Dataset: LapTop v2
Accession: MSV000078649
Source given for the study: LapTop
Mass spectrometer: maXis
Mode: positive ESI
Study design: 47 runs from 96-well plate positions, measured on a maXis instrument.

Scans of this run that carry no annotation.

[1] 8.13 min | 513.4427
strong (>30%): 80.911 444.306 511.395
medium (5-30%): 119.090 233.202 247.252 249.111 261.155 263.163 425.513 442.330 443.213 483.780 510.860

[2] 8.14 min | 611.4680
strong (>30%): 608.451 608.753 609.084 609.419 609.752

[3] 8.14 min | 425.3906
strong (>30%): 107.048 107.085 109.104 129.073 147.080 147.121 157.098 160.086 173.131 175.111 201.167 331.281 393.350 411.380

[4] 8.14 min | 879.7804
strong (>30%): 451.355 452.358
medium (5-30%): 469.366 470.364 876.585 877.622
weak (<5%): 158.966 453.355 597.447 808.596 863.620 875.564 875.650 877.407

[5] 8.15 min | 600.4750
strong (>30%): 115.112 173.153 317.174 345.207 598.429
medium (5-30%): 173.179 185.132 214.155 231.201 318.172 346.206 445.310 597.434 600.471

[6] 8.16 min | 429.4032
strong (>30%): 95.085 131.089 157.101 159.118 161.097 171.116 175.114 177.157 183.116 185.130 197.134 411.362
medium (5-30%): 135.084 141.067

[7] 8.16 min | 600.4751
strong (>30%): 173.154 185.135 317.173 345.205 346.208 347.187 597.421 598.419
medium (5-30%): 232.197 316.160 318.174 343.194 348.210 365.118

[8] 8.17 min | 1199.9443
strong (>30%): 142.944 243.145 319.185 337.112 362.930 383.154 430.907 447.316 579.270 673.468 1021.825 1197.705 1197.770 1197.836

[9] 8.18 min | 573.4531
strong (>30%): 317.174
medium (5-30%): 318.176
weak (<5%): 80.068 147.084 147.128 302.183 315.155 316.170 319.182 320.199 321.156 570.442 571.396 571.457

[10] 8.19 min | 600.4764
strong (>30%): 317.172 345.204 346.204
medium (5-30%): 173.154 231.193 289.238 311.221 345.256 347.224 389.252 429.274 597.430 597.444 598.446

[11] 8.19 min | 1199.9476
strong (>30%): 100.059 226.954 255.055 256.967 265.971 312.713 349.171 374.203 443.306 658.462 767.444 1142.847 1197.821 1197.848

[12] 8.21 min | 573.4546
strong (>30%): 317.173
medium (5-30%): 318.175
weak (<5%): 119.844 121.099 167.119 252.066 291.203 315.153 315.186 319.186 471.347 550.715 571.408 571.433

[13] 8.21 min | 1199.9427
strong (>30%): 129.990 317.187 346.715 359.185 469.936 499.191 569.103 573.400 640.502 647.471 774.428 797.289 813.973 1197.836

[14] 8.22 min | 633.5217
strong (>30%): 226.952 631.450
medium (5-30%): 259.165 347.225 348.146 348.222 363.215 375.172 377.232 396.182 616.431 629.434 630.446 630.479

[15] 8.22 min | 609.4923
strong (>30%): 197.978 225.074 606.446 607.448 607.940
medium (5-30%): 235.745 349.401 433.346 471.336 512.114 514.367 529.074 576.494 607.729

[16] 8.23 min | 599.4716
strong (>30%): 317.174 318.177
medium (5-30%): 173.153 315.152 316.171 341.178 345.207 371.245 596.402 596.460 596.901 597.431
weak (<5%): 357.203 387.286

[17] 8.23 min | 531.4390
strong (>30%): 275.163
medium (5-30%): 261.147 276.162 529.379
weak (<5%): 158.961 159.122 176.885 274.895 301.185 331.755 366.447 377.206 457.319 529.430

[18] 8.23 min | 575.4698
strong (>30%): 317.173
medium (5-30%): 318.176 319.188 320.186 573.413
weak (<5%): 105.071 111.082 121.095 219.104 279.197 307.207 317.957 551.687 573.485

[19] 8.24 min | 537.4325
strong (>30%): 535.397
medium (5-30%): 129.988 136.014 139.102 165.130 209.890 226.953 255.095 277.164 282.283 470.372 483.330 516.421 534.378

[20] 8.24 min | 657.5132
strong (>30%): 399.217 401.232 402.236 403.246
medium (5-30%): 121.103 226.949 247.059 261.151 347.216 377.200 469.366 540.363 654.518 655.465

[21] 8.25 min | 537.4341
strong (>30%): 535.398
medium (5-30%): 107.074 139.065 154.968 197.976 226.959 263.121 279.157 285.188 299.152 300.354 325.228 403.271 473.266

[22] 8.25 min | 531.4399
strong (>30%): 275.163 276.166
medium (5-30%): 93.995 102.859 117.071 191.196 194.086 197.973 261.146 262.157 367.334 528.439 529.381 529.861

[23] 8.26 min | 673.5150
strong (>30%): 317.176 417.218 419.238 671.442 671.494
medium (5-30%): 130.009 219.062 318.172 319.192 415.213 418.234 420.249 517.383 670.426

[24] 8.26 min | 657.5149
strong (>30%): 401.229 655.463
medium (5-30%): 249.112 315.176 345.203 399.216 401.189 402.227 405.219 405.247 575.368 626.429 653.548 654.501

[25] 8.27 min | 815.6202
strong (>30%): 812.541 813.585
medium (5-30%): 226.961 364.865 365.141 473.296 573.406 574.419 575.435 746.480 811.549 811.592 812.225 812.624

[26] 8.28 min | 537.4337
strong (>30%): 369.210 535.397
medium (5-30%): 141.060 157.101 197.975 242.993 246.274 249.148 269.164 289.180 293.167 315.190 392.249 471.337

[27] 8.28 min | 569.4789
strong (>30%): 317.172
medium (5-30%): 142.939 226.950 294.210 313.197 314.195 315.155 316.163 505.390 567.422
weak (<5%): 106.005 165.091 203.097 566.440

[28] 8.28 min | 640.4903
strong (>30%): 317.170 359.177 385.236 411.363 425.340 537.414 573.360 573.402 575.369 637.441 637.481 637.537 638.448 638.530

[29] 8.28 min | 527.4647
strong (>30%): 184.885 275.160 525.411
medium (5-30%): 105.071 125.090 150.095 231.169 265.983 269.204 273.136 367.332 385.200 491.857 524.528

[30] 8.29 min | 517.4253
strong (>30%): 233.116
medium (5-30%): 234.120 235.132 249.140 261.144 264.148 515.368
weak (<5%): 109.102 119.090 169.047 223.131 259.129 316.158 515.401
